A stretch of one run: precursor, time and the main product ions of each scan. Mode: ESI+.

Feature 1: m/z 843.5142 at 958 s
[61.932 (25) 184.074 (149) 237.089 (30) 354.295 (27) 723.741 (31) 825.577 (138) 843.510 (999)]

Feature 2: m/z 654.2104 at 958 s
[83.094 (25) 95.060 (22) 249.080 (674) 267.089 (210) 307.698 (24) 323.098 (398) 341.113 (39) 355.068 (54) 371.102 (600) 397.120 (176) 415.128 (111) 445.121 (130) 516.928 (32) 529.482 (34) 608.538 (41) 619.173 (335) 637.305 (999) 654.211 (747)]

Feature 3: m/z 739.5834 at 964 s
[71.076 (535) 107.919 (32) 273.335 (50) 308.149 (343) 406.738 (48) 420.275 (63) 438.284 (178) 480.296 (77) 538.444 (46) 550.411 (999) 640.279 (48) 662.531 (315) 722.557 (203) 723.490 (57) 731.386 (46) 739.594 (282)]

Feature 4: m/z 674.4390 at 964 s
[120.047 (36) 184.073 (37) 258.830 (38) 343.358 (41) 462.552 (41) 498.933 (44) 656.141 (133) 674.432 (999)]

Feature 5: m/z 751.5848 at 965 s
[89.001 (33) 103.074 (34) 115.910 (38) 184.073 (56) 320.151 (230) 338.160 (168) 450.285 (543) 562.412 (999) 586.851 (45) 601.029 (49) 622.495 (54) 674.536 (607) 694.851 (39) 723.543 (58) 751.580 (768)]

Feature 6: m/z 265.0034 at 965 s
[55.019 (22) 241.989 (51) 256.003 (545) 256.027 (28) 265.004 (999)]

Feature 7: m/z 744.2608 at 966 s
[71.016 (82) 71.020 (493) 74.097 (50) 156.117 (34) 159.122 (32) 162.179 (34) 166.894 (33) 184.074 (40) 238.894 (40) 286.234 (38) 301.300 (43) 371.103 (46) 413.691 (42) 429.090 (151) 639.483 (50) 723.541 (53) 744.261 (999)]

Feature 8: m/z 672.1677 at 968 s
[223.064 (93) 297.083 (192) 299.062 (75) 341.054 (111) 355.070 (999) 356.070 (376) 357.068 (720) 371.102 (717) 372.101 (208) 373.101 (432) 415.036 (96) 445.119 (70) 446.121 (69) 447.120 (240) 566.072 (154) 579.126 (146) 595.157 (793) 654.145 (397)]

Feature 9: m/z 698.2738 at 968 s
[74.097 (78) 239.966 (47) 698.274 (999)]

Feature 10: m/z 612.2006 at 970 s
[71.039 (170) 71.043 (65) 209.049 (22) 223.065 (87) 297.055 (21) 297.083 (136) 299.063 (71) 355.072 (33) 371.102 (999) 445.120 (170) 503.109 (120)]

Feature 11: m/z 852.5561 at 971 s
[83.081 (80) 83.936 (57) 105.890 (70) 184.075 (144) 668.527 (84) 696.507 (999)]

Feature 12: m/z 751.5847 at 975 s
[74.002 (37) 184.074 (77) 280.852 (41) 320.148 (285) 369.197 (58) 432.273 (82) 450.283 (145) 492.298 (51) 562.411 (999) 619.069 (45) 622.486 (64) 674.531 (267) 723.536 (53)]

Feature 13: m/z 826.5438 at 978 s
[178.960 (159) 184.074 (804) 550.493 (266) 551.494 (999) 553.711 (247) 723.408 (244)]

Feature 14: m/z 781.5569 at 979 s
[67.907 (9) 82.921 (11) 91.941 (9) 142.967 (10) 184.074 (116) 185.077 (19) 196.230 (12) 302.268 (11) 521.513 (72) 539.523 (18) 624.509 (14) 683.565 (315) 701.577 (56) 723.425 (23) 781.551 (999)]

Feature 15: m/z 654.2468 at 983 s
[72.892 (73) 205.013 (26) 212.889 (21) 264.124 (37) 282.134 (181) 283.138 (38) 389.466 (22) 394.259 (108) 395.262 (135) 507.386 (119) 525.404 (30) 549.199 (24) 637.306 (999) 637.523 (262) 652.174 (23) 654.246 (452)]

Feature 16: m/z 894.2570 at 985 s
[223.065 (110) 297.083 (128) 299.062 (30) 323.082 (26) 341.088 (143) 355.073 (29) 371.101 (999) 372.103 (104) 397.096 (129) 415.110 (133) 429.089 (42) 432.993 (25) 445.120 (634) 446.123 (36) 471.121 (44) 489.127 (241) 519.139 (194) 894.260 (448)]

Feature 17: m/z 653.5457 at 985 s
[95.099 (22) 264.122 (205) 282.133 (932) 394.259 (999) 506.384 (485) 524.396 (90) 636.520 (705) 653.545 (193)]

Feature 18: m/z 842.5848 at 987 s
[72.916 (41) 133.963 (47) 184.074 (232) 250.279 (84) 287.239 (58) 288.239 (92) 486.492 (53) 623.497 (104) 624.506 (100) 625.515 (758) 628.659 (75) 633.929 (69) 712.563 (60) 720.291 (61) 723.463 (83) 824.587 (82) 825.286 (89) 842.586 (999)]

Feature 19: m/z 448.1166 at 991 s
[96.974 (59) 216.062 (65) 429.864 (60) 432.089 (999) 448.121 (458)]

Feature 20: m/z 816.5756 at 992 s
[184.074 (38) 313.276 (22) 339.289 (134) 363.289 (141) 599.504 (999) 636.593 (96) 654.600 (211) 723.415 (27) 753.093 (24) 798.648 (267) 816.567 (751)]

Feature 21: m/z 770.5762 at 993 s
[57.051 (73) 179.840 (82) 184.074 (200) 239.989 (101) 381.155 (540) 410.932 (100) 422.871 (91) 437.221 (134) 455.226 (92) 511.290 (124) 551.074 (87) 623.415 (999) 723.384 (153) 753.550 (173)]

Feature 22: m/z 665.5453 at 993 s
[276.123 (154) 294.134 (960) 406.259 (999) 518.385 (449) 536.396 (77) 648.520 (784) 665.552 (134)]

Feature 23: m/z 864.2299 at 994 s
[110.001 (65) 162.802 (60) 184.074 (149) 213.824 (62) 310.128 (81) 602.919 (72) 675.535 (75) 723.407 (112) 729.119 (414) 801.162 (215) 864.232 (999)]

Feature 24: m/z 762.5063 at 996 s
[575.504 (999) 622.491 (25) 623.501 (644)]

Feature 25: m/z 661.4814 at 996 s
[85.077 (999) 131.082 (813) 131.118 (53)]

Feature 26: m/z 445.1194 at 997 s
[66.094 (22) 66.889 (26) 87.082 (24) 165.143 (31) 224.286 (28) 359.028 (312) 422.499 (31) 429.089 (999) 445.120 (562)]

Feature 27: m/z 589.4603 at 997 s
[59.061 (999) 71.000 (108) 71.005 (147) 366.033 (21) 384.453 (21)]

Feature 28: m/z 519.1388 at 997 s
[70.980 (41) 70.984 (69) 91.058 (32) 149.045 (132) 167.056 (226) 221.084 (54) 239.095 (135) 281.051 (141) 299.062 (999) 341.019 (28) 344.977 (29) 359.029 (216) 415.037 (915) 433.046 (57) 503.108 (972) 519.139 (51)]

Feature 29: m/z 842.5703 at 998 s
[107.934 (11) 184.074 (19) 247.181 (14) 326.659 (16) 599.506 (229) 600.508 (19) 625.520 (426) 627.712 (18) 723.402 (27) 799.885 (20) 842.579 (999)]

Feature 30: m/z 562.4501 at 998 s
[84.020 (32) 99.061 (32) 221.166 (39) 369.119 (47) 464.447 (87) 487.521 (43) 489.388 (52) 512.333 (40) 531.409 (999) 544.414 (439)]

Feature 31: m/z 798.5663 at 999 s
[184.074 (102) 339.289 (78) 362.279 (21) 599.503 (54) 625.520 (95) 626.523 (999) 798.565 (946)]

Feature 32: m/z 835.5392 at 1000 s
[184.074 (32) 623.506 (76) 649.519 (37) 650.526 (60) 651.531 (999) 695.504 (254)]

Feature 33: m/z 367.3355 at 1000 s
[60.505 (54) 65.540 (65) 71.218 (397) 71.222 (376) 79.219 (65) 82.529 (66) 96.712 (130) 103.610 (64) 124.076 (66) 158.265 (65) 367.335 (999)]

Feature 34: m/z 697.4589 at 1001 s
[209.946 (40) 369.924 (39) 375.210 (42) 475.297 (544) 476.301 (999) 574.024 (48) 579.613 (56) 680.540 (264)]

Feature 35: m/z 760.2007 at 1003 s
[70.991 (41) 371.102 (21) 549.023 (35) 575.504 (230) 637.094 (878) 653.125 (999) 655.105 (80) 725.164 (70) 743.175 (26)]

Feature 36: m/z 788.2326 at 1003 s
[71.031 (328) 71.036 (45) 141.159 (32) 153.159 (35) 177.936 (28) 184.075 (38) 195.941 (28) 218.755 (31) 518.174 (38) 599.503 (675) 602.521 (63) 603.528 (316) 637.089 (55) 647.504 (610) 653.122 (73) 770.557 (45) 788.233 (999)]

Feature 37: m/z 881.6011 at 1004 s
[116.069 (150) 623.504 (999) 836.543 (40) 881.603 (565)]

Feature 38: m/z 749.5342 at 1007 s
[184.074 (999) 249.983 (192) 313.277 (796) 314.281 (537) 339.290 (314) 340.295 (540) 385.428 (187) 598.044 (140) 714.920 (166)]

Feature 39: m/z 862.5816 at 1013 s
[86.061 (179) 91.093 (39) 116.071 (40) 126.940 (41) 184.074 (205) 240.087 (38) 339.291 (51) 585.524 (999) 649.522 (333) 677.547 (509) 845.558 (75)]

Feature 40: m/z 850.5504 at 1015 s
[69.984 (73) 93.126 (69) 102.987 (74) 184.074 (319) 246.793 (85) 355.072 (134) 371.103 (491) 445.121 (129) 590.543 (127) 665.537 (143) 752.599 (722) 832.541 (999)]

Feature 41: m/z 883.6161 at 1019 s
[116.069 (119) 184.073 (62) 625.520 (965) 838.560 (49) 883.615 (999)]

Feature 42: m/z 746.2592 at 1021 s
[73.045 (38) 184.073 (116) 297.082 (77) 355.070 (197) 356.072 (83) 357.068 (134) 371.102 (553) 372.103 (208) 373.100 (392) 429.089 (492) 430.090 (355) 431.088 (999) 445.121 (189) 446.121 (128) 447.119 (344) 521.141 (45) 653.147 (73) 669.176 (420)]

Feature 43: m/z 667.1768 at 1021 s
[122.035 (45) 149.045 (43) 167.057 (78) 221.085 (324) 239.095 (799) 295.104 (92) 299.063 (96) 355.070 (549) 359.030 (73) 418.996 (63) 429.089 (999) 475.003 (197) 489.057 (334) 563.075 (388) 571.344 (53) 651.145 (361)]

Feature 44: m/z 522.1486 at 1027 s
[149.822 (10) 182.996 (10) 281.054 (58) 299.062 (287) 311.164 (11) 503.108 (503) 522.150 (999)]

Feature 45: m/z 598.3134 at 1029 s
[88.040 (34) 116.071 (424) 385.274 (999)]

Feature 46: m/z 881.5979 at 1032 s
[603.537 (190) 604.539 (999) 651.534 (237) 696.503 (44) 836.545 (361)]

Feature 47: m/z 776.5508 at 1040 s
[239.096 (20) 339.291 (23) 577.518 (66) 579.108 (24) 603.535 (86) 604.539 (999) 635.506 (48) 669.151 (41) 725.165 (58) 732.555 (119) 741.194 (70) 776.544 (182)]

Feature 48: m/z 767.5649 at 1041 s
[577.518 (90) 578.523 (999) 624.505 (68) 625.515 (66) 626.514 (352) 627.527 (49)]

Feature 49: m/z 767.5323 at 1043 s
[578.522 (97) 624.508 (144) 625.511 (126) 626.514 (704) 627.530 (19) 767.532 (999)]

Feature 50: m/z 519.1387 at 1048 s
[149.045 (22) 167.055 (38) 221.084 (21) 223.064 (32) 239.095 (56) 281.051 (158) 297.083 (45) 299.062 (999) 359.028 (62) 415.037 (162) 503.108 (716) 519.139 (357)]

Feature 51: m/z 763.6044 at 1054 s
[71.007 (88) 169.027 (38) 184.074 (184) 185.077 (29) 269.227 (27) 293.227 (54) 311.237 (94) 341.306 (78) 367.263 (25) 435.288 (95) 577.520 (98) 578.523 (999) 601.559 (45) 623.503 (69) 651.535 (544)]

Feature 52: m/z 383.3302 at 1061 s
[70.951 (341) 70.956 (295) 296.262 (49) 383.331 (999)]

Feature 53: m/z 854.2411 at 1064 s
[223.064 (109) 225.062 (65) 297.082 (207) 298.085 (57) 355.073 (68) 371.102 (999) 372.102 (564) 373.100 (775) 445.120 (559) 446.120 (349) 447.119 (659) 519.142 (70) 520.141 (78) 521.137 (164) 754.623 (98) 755.623 (219) 756.626 (226) 854.246 (712)]

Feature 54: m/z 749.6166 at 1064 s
[184.074 (999) 185.078 (254) 186.079 (130) 464.158 (39) 542.866 (42) 610.529 (422)]

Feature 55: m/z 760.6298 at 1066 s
[184.073 (154) 185.077 (41) 313.273 (46) 339.289 (255) 563.540 (448) 581.551 (999)]

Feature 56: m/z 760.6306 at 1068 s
[184.074 (76) 341.298 (20) 373.099 (27) 565.548 (30) 566.551 (92) 577.518 (97) 578.522 (999) 582.556 (48) 583.556 (81) 584.561 (223) 723.542 (20)]

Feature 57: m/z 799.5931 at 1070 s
[184.074 (90) 185.077 (32) 186.079 (20) 601.579 (20) 618.578 (24) 619.586 (126) 637.592 (25) 781.639 (354) 799.595 (999)]

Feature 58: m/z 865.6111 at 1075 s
[88.040 (36) 116.071 (460) 366.337 (81) 385.274 (46) 580.303 (73) 605.551 (999) 635.540 (170) 680.572 (27)]

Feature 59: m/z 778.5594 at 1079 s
[385.274 (26) 386.277 (71) 387.280 (106) 388.283 (88) 389.287 (34) 390.277 (42) 391.280 (98) 392.283 (126) 393.286 (101) 394.289 (24) 510.288 (21) 511.290 (30) 606.555 (18) 609.527 (25) 635.533 (33) 636.535 (16) 637.523 (292) 778.551 (999)]

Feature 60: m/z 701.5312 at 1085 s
[311.258 (247) 311.288 (13) 312.262 (246) 390.276 (288) 390.320 (15) 391.280 (343) 419.257 (23) 434.266 (51) 435.270 (80) 560.512 (232) 603.535 (603) 645.087 (12) 701.531 (999)]

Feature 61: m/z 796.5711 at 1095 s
[184.074 (16) 616.604 (24) 652.537 (19) 653.542 (160) 654.545 (119) 655.551 (619) 760.595 (15) 778.658 (73) 782.562 (25) 796.568 (999)]

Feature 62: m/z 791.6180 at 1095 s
[605.550 (90) 606.554 (999) 651.535 (120)]

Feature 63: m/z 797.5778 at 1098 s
[617.565 (55) 653.543 (35) 654.546 (208) 655.554 (102) 656.555 (518) 723.615 (13) 779.622 (138) 797.572 (999)]

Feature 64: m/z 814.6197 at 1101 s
[184.073 (102) 185.077 (32) 186.078 (25) 629.549 (66) 814.616 (999)]

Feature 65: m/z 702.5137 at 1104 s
[364.258 (31) 365.264 (31) 389.262 (21) 390.276 (21) 419.258 (22) 561.524 (999) 604.441 (29) 604.539 (843)]

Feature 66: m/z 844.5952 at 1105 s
[116.071 (23) 128.118 (77) 184.073 (36) 583.567 (27) 585.569 (83) 631.562 (95) 657.582 (41) 658.577 (31) 659.588 (382) 664.621 (24) 682.630 (28) 703.453 (29) 703.566 (511) 764.654 (21) 786.600 (372) 798.466 (29) 826.669 (41) 844.588 (999)]

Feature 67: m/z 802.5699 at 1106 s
[70.939 (23) 70.943 (15) 184.074 (19) 390.277 (415) 413.305 (334) 414.278 (12) 536.314 (97) 604.599 (13) 621.599 (19) 622.606 (62) 640.614 (17) 661.556 (151) 784.660 (242) 802.578 (999)]

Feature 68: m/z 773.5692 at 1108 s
[85.045 (14) 156.033 (14) 213.821 (14) 250.315 (18) 296.961 (14) 528.688 (19) 548.544 (95) 566.553 (105) 630.545 (320) 631.550 (127) 632.551 (450) 648.955 (20) 710.594 (549) 711.601 (79) 728.605 (454) 729.604 (84) 755.627 (18) 773.570 (999)]

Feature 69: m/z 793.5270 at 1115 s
[85.077 (999) 131.082 (822) 131.118 (39) 652.539 (188) 747.522 (24)]

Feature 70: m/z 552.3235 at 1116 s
[70.962 (357) 70.966 (127) 495.273 (137) 496.270 (999)]

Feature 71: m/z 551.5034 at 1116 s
[495.266 (406) 551.503 (999)]

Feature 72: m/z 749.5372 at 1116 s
[85.077 (30) 87.092 (891) 184.073 (228) 185.077 (28) 285.242 (62) 286.246 (39) 313.274 (999) 314.277 (831) 341.304 (39) 342.308 (48) 551.503 (179) 552.507 (944) 569.514 (68) 570.517 (359) 608.574 (27)]

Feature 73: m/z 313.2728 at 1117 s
[66.968 (36) 151.036 (37) 202.073 (34) 215.084 (219) 249.765 (52) 296.083 (49) 313.274 (999)]

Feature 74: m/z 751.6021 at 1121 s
[87.092 (82) 313.273 (154) 314.277 (235) 315.280 (175) 316.283 (66) 362.277 (69) 364.261 (999) 389.305 (815) 390.276 (62) 391.281 (72) 512.314 (182) 552.509 (115) 553.512 (83) 554.512 (252) 572.520 (65) 610.528 (76) 611.540 (370) 751.597 (559)]

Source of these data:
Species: Mus musculus
Instrument: Q Exactive
Material: whole brain
Extract: chloroform lipid extract, 3x diluted
Genotype: wild type
Title: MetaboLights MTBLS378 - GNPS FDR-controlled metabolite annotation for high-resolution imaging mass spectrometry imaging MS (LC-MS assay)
